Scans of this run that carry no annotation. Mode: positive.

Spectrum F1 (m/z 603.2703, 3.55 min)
- 415.1649/100
- 263.0812/67
- 245.0701/43
- 227.0594/23
- 416.1683/22
- 264.0845/8
- 433.1735/6
- 246.0737/5
- 281.0908/5
- 417.1685/4
- 181.0494/2

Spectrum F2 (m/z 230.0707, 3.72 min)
- 105.0342/100
- 149.0603/57
- 197.0125/36
- 179.0022/35
- 215.0233/34
- 160.9915/32
- 184.0048/7
- 77.0397/7
- 106.0377/6
- 150.0636/6
- 165.9933/5
- 147.9833/5
- 95.0499/5
- 145.0215/3

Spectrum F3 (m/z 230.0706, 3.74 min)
- 105.0340/100
- 149.0601/45
- 179.0012/19
- 197.0124/16
- 215.0221/14
- 77.0398/12
- 160.9916/12
- 100.9899/7
- 106.0363/6
- 150.0643/6
- 147.9854/4
- 184.0008/4
- 95.0509/4

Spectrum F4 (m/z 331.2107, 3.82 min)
- 149.0609/100
- 331.2086/51
- 105.0343/42
- 150.0638/15
- 131.0032/6
- 329.1878/6
- 160.9906/6
- 149.0139/6
- 123.0434/5
- 229.0763/5
- 147.1182/5
- 161.1325/5
- 109.0681/4

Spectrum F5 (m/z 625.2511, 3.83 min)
- 622.0304/100
- 623.0329/24
- 540.0067/13
- 477.9909/5
- 558.0176/4
- 393.9712/4
- 475.9947/3
- 455.9877/3
- 413.9771/2
- 541.0089/2

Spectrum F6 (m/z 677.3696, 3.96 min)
- 365.1367/100
- 677.3657/98
- 337.1042/46
- 674.3548/22
- 674.8533/21
- 133.0870/20
- 366.1467/14
- 338.1106/11
- 675.3616/10
- 481.2544/6
- 89.0613/6
- 181.0510/5
- 333.0619/5
- 365.1980/5

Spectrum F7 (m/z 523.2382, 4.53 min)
- 425.2714/100
- 426.2724/34
- 443.2813/31
- 523.2379/24
- 444.2876/10
- 261.1087/8
- 169.0499/6
- 427.2783/6
- 521.3115/5
- 243.0591/3
- 163.0760/2
- 170.0585/2
- 123.0454/2

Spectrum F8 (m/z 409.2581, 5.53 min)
- 409.2566/100
- 407.2014/7
- 123.0798/7
- 407.2404/6
- 269.1355/5
- 199.0601/5
- 95.0878/5
- 139.0073/5
- 125.0970/4
- 237.1120/4

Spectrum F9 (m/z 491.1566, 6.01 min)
- 334.0977/100
- 149.0606/95
- 105.0345/63
- 475.1094/48
- 371.0826/22
- 476.1132/15
- 215.0240/14
- 197.0132/13
- 389.0930/12
- 267.0555/10
- 179.0028/10
- 335.1002/10
- 150.0638/10
- 160.9919/10

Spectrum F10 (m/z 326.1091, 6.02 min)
- 105.0344/100
- 149.0608/98
- 199.0458/18
- 150.0653/14
- 181.0354/8
- 225.0621/6
- 200.0499/5
- 173.0199/5
- 197.0123/5
- 189.0417/5
- 106.0373/4
- 251.0788/4
- 163.0252/4
- 285.0595/4

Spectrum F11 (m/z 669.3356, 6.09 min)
- 373.2285/100
- 391.2385/35
- 355.2185/19
- 374.2323/17
- 669.3349/14
- 337.1049/6
- 353.0797/6
- 392.2423/4
- 356.2208/4
- 337.2058/3
- 338.1132/3
- 375.2314/3
- 371.2112/2

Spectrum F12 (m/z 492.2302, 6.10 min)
- 149.0605/100
- 334.0981/97
- 105.0344/65
- 475.1100/44
- 371.0824/21
- 215.0235/18
- 389.0939/14
- 335.0999/13
- 160.9927/13
- 476.1136/13
- 197.0125/12
- 179.0027/11
- 285.0666/11
- 267.0551/10

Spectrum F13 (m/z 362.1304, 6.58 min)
- 105.0345/100
- 163.0766/70
- 106.0378/7
- 197.0134/6
- 179.0031/5
- 164.0802/5
- 215.0242/4
- 160.9914/4

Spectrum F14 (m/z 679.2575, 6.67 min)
- 365.1386/100
- 337.1075/50
- 366.1421/23
- 338.1107/11
- 337.2071/8
- 367.1434/4
- 319.1985/3
- 335.2198/3
- 335.1907/3
- 355.2175/2
- 163.0754/2

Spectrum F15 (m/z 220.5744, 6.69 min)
- 105.0349/100
- 215.0245/70
- 197.0137/65
- 179.0029/63
- 160.9922/57
- 184.0072/17
- 77.0397/13
- 106.0373/10
- 165.9952/8
- 216.0279/7
- 161.0963/6
- 202.0140/6
- 147.9872/5
- 117.0035/5

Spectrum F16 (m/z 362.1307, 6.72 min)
- 105.0347/100
- 163.0767/67
- 215.0249/11
- 197.0138/10
- 179.0030/9
- 106.0380/7
- 160.9928/7
- 164.0801/6

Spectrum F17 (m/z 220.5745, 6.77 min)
- 105.0346/100
- 215.0235/69
- 197.0143/63
- 160.9917/44
- 179.0026/42
- 147.9861/12
- 106.0386/9
- 165.9944/5
- 216.0280/5
- 163.0786/4
- 131.9769/4
- 184.0058/4

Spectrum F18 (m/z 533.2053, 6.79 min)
- 163.0767/100
- 105.0345/99
- 503.1423/81
- 399.1149/57
- 362.1298/40
- 521.1525/36
- 504.1463/27
- 381.1050/22
- 301.1114/22
- 400.1182/15
- 164.0802/14
- 215.0245/13
- 319.0521/12
- 522.1558/12

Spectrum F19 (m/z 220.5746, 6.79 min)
- 105.0344/100
- 179.0032/60
- 197.0135/52
- 215.0243/50
- 160.9925/43
- 202.0126/8
- 184.0048/8
- 165.9974/8
- 147.9838/8
- 106.0372/6
- 198.0166/6
- 77.0399/6
- 216.0307/4
- 193.0189/3

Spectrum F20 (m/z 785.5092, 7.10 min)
- 785.5090/100
- 782.5397/3
- 133.0868/1
- 783.5402/1
- 177.1134/1
- 781.5499/1
- 783.4241/1
- 89.0617/1
- 277.2200/1
- 278.2216/1
- 184.0737/1

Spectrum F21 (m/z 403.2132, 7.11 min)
- 403.2122/100
- 105.0350/26
- 163.0770/20
- 401.2397/7
- 189.0449/2
- 400.3166/2
- 164.0795/2
- 401.3173/2
- 251.0818/2
- 277.1005/2
- 233.0722/2
- 372.2175/2
- 106.0406/2
- 121.0657/2

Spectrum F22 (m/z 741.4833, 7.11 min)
- 741.4829/100
- 738.5143/3
- 133.0879/1
- 739.5143/1
- 737.5074/1
- 177.1149/1
- 123.0435/1
- 423.1833/1

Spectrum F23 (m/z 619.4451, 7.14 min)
- 619.4449/100
- 540.0113/16
- 477.9930/7
- 558.0211/5
- 393.9734/4
- 455.9924/3
- 475.9980/3
- 415.9766/2
- 617.4317/2
- 331.9584/2
- 413.9798/2
- 541.0155/2
- 457.9924/1
- 351.9623/1

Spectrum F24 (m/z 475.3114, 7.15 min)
- 473.3495/100
- 475.3104/47
- 472.3011/18
- 472.8024/15
- 89.0613/5
- 177.1136/4
- 133.0864/4
- 450.2861/3
- 189.0470/3

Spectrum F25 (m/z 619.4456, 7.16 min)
- 619.4450/100
- 540.0115/11
- 477.9949/4
- 558.0229/3
- 393.9731/2
- 475.9980/2
- 455.9918/2
- 331.9576/2
- 413.9813/2
- 415.9767/1
- 541.0131/1
- 617.4297/1
- 351.9643/1
- 457.9901/1

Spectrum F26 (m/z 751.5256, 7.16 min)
- 751.5253/100

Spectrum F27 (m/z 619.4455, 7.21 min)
- 619.4453/100
- 540.0112/3
- 477.9936/2
- 558.0228/1
- 475.9984/1
- 393.9746/1
- 455.9911/1
- 413.9793/1

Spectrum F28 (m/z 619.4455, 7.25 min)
- 619.4448/100
- 540.0115/3
- 558.0197/1
- 477.9927/1
- 393.9730/1
- 455.9925/1
- 475.9982/1

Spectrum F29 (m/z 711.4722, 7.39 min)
- 711.4720/100
- 708.5022/18
- 709.5064/5
- 707.4991/3
- 355.2863/1

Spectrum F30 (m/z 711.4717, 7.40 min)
- 711.4723/100
- 708.5023/18
- 709.5028/6
- 707.4983/3
- 355.2839/1
- 528.3319/1
- 365.1371/1

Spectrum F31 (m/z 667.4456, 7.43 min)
- 667.4449/100
- 664.4759/19
- 665.4786/4
- 355.2843/2
- 663.4736/2
- 133.0876/1
- 356.2873/1

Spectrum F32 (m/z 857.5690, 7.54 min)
- 857.5685/100
- 854.5999/2
- 853.6001/1
- 233.1912/1
- 277.2213/1
- 278.2227/1
- 855.6083/1

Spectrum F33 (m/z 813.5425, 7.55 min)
- 813.5427/100
- 810.5735/2
- 809.5732/1
- 811.5754/1
- 277.2175/1

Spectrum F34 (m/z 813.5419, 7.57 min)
- 813.5421/100
- 810.5709/2
- 809.5665/1
- 811.5704/1

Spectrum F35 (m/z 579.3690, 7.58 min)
- 579.3669/100
- 576.4236/10
- 451.2334/7
- 576.3595/7
- 576.8570/7
- 407.2088/5
- 577.3648/5
- 363.1813/4
- 233.1912/3
- 495.2609/3
- 121.0662/2
- 577.4220/2
- 89.0620/2
- 133.0869/2

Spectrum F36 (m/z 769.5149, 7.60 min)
- 769.5150/100
- 766.5439/2
- 767.5469/1

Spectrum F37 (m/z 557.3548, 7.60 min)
- 557.3528/100
- 554.3428/7
- 407.2063/7
- 451.2353/7
- 495.2638/4
- 233.1920/4
- 554.8445/3
- 363.1797/3
- 121.0651/3
- 277.2205/3
- 555.3499/2
- 452.2367/2
- 147.0811/2
- 165.0914/2

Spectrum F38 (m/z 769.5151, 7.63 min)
- 769.5157/100
- 766.5419/2
- 767.5404/1
- 765.5448/1
- 277.2185/1

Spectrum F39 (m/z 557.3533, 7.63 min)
- 557.3535/100
- 554.3430/7
- 451.2350/7
- 407.2065/6
- 555.3496/4
- 277.2187/4
- 181.0849/4
- 233.1923/4
- 123.0438/4
- 121.0673/3
- 495.2626/3
- 123.0814/3
- 363.1824/3
- 554.8521/3

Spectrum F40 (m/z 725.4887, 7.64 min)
- 725.4885/100
- 722.5155/2
- 723.5222/1

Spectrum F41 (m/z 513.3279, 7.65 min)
- 513.3268/100
- 510.3194/11
- 121.0665/8
- 510.8211/7
- 407.2075/6
- 451.2314/6
- 363.1808/5
- 495.2632/5
- 165.0924/4
- 233.1913/4
- 511.3214/4
- 147.0810/3
- 123.0425/3
- 408.2142/2

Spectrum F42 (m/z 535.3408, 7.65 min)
- 535.3405/100
- 532.3979/12
- 532.3303/8
- 451.2361/6
- 407.2097/5
- 532.8347/5
- 363.1831/5
- 533.3434/5
- 233.1922/4
- 495.2595/4
- 277.2199/3
- 533.3980/3
- 303.1901/3
- 452.2391/2

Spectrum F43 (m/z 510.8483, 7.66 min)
- 407.2077/100
- 121.0655/68
- 451.2350/68
- 495.2592/65
- 363.1816/46
- 233.1929/43
- 408.2121/26
- 496.2665/25
- 147.0813/25
- 277.2192/24
- 165.0924/23
- 509.3304/22
- 481.2924/20
- 123.0418/19

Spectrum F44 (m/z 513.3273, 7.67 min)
- 513.3264/100
- 510.3165/11
- 510.8206/8
- 407.2088/6
- 451.2325/6
- 121.0662/6
- 495.2603/5
- 511.3203/4
- 233.1919/4
- 363.1828/3
- 277.2195/2
- 147.0816/2
- 452.2381/2
- 123.0425/2

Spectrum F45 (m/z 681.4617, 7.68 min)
- 681.4619/100
- 365.1404/4
- 678.4911/3
- 337.1069/2
- 366.1436/1
- 679.4991/1
- 679.3696/1
- 123.0434/1

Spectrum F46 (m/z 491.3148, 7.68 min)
- 491.3145/100
- 488.3031/16
- 121.0660/15
- 488.8062/13
- 488.3701/11
- 451.2355/9
- 233.1943/5
- 407.2108/5
- 489.3161/5
- 363.1778/4
- 165.0941/4
- 489.3704/4
- 147.0823/4
- 133.0889/2

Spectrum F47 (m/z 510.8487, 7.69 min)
- 451.2341/100
- 121.0656/72
- 407.2064/61
- 495.2645/61
- 233.1902/42
- 237.1167/30
- 363.1847/26
- 123.0428/21
- 267.1208/21
- 452.2356/20
- 509.3318/19
- 157.0195/19
- 137.0575/19
- 181.0845/18

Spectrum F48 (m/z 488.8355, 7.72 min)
- 407.2042/100
- 451.2340/98
- 123.0411/84
- 209.0798/64
- 363.1815/61
- 452.2398/51
- 233.1914/43
- 121.0674/41
- 277.2183/39
- 171.0367/34
- 197.0843/32
- 175.0321/32
- 221.1183/31
- 91.0553/30

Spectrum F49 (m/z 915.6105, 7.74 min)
- 915.6108/100
- 277.2188/1
- 233.1920/1
- 912.6613/1
- 133.0873/1
- 278.2231/1
- 911.6496/1

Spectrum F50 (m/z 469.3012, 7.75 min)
- 469.3029/100
- 466.7916/46
- 466.2888/35
- 121.0662/18
- 407.2074/11
- 467.2961/11
- 209.0818/9
- 437.2709/9
- 165.0929/9
- 181.0874/8
- 233.1929/8
- 363.1824/8
- 123.0431/7
- 123.0840/7

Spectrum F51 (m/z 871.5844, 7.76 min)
- 871.5842/100
- 277.2188/1
- 233.1917/1
- 278.2228/1
- 868.6290/1
- 867.6248/1

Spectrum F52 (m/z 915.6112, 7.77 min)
- 915.6115/100
- 277.2181/2
- 233.1905/1
- 911.6620/1
- 912.6647/1
- 278.2211/1
- 181.0855/1
- 311.1527/1
- 123.0426/1
- 147.0832/1
- 165.0941/1
- 97.0663/1

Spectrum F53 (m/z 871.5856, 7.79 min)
- 871.5850/100
- 233.1933/1
- 277.2185/1
- 868.6252/1
- 278.2208/1

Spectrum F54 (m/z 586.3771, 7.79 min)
- 586.3757/100
- 407.2060/6
- 583.3668/5
- 495.2643/5
- 121.0654/4
- 363.1802/4
- 233.1925/4
- 583.8669/4
- 451.2334/3
- 277.2194/3
- 584.3723/2
- 452.2343/2
- 408.2112/2
- 267.1201/1

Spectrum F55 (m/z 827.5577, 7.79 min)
- 827.5585/100
- 277.2178/1
- 278.2234/1
- 234.1958/1

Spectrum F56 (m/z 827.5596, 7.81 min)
- 827.5587/100
- 277.2224/1
- 233.1913/1

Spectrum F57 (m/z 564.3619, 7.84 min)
- 564.3616/100
- 407.2076/7
- 561.3517/7
- 451.2350/7
- 495.2656/5
- 561.8570/5
- 121.0657/5
- 233.1924/4
- 363.1808/3
- 561.4299/3
- 562.3546/3
- 408.2145/2
- 452.2368/2
- 123.0432/2

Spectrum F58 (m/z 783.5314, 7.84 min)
- 783.5317/100
- 781.4816/1
- 184.0755/1

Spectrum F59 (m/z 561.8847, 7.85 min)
- 559.4241/100
- 233.1923/10
- 451.2392/8
- 495.2603/8
- 407.2087/7
- 363.1797/6
- 165.0933/5
- 277.2157/4
- 121.0658/4
- 147.0804/3
- 123.0422/3
- 197.0808/3
- 337.1102/3
- 234.1991/2

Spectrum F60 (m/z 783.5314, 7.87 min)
- 783.5316/100
- 184.0755/1
- 781.4758/1
- 123.0422/1
- 278.2219/1
- 233.1933/1
- 195.1008/1

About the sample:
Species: Homo sapiens
Instrument: maXis
Material: milk feed
Method: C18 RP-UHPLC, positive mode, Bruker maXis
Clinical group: preterm infant
Title: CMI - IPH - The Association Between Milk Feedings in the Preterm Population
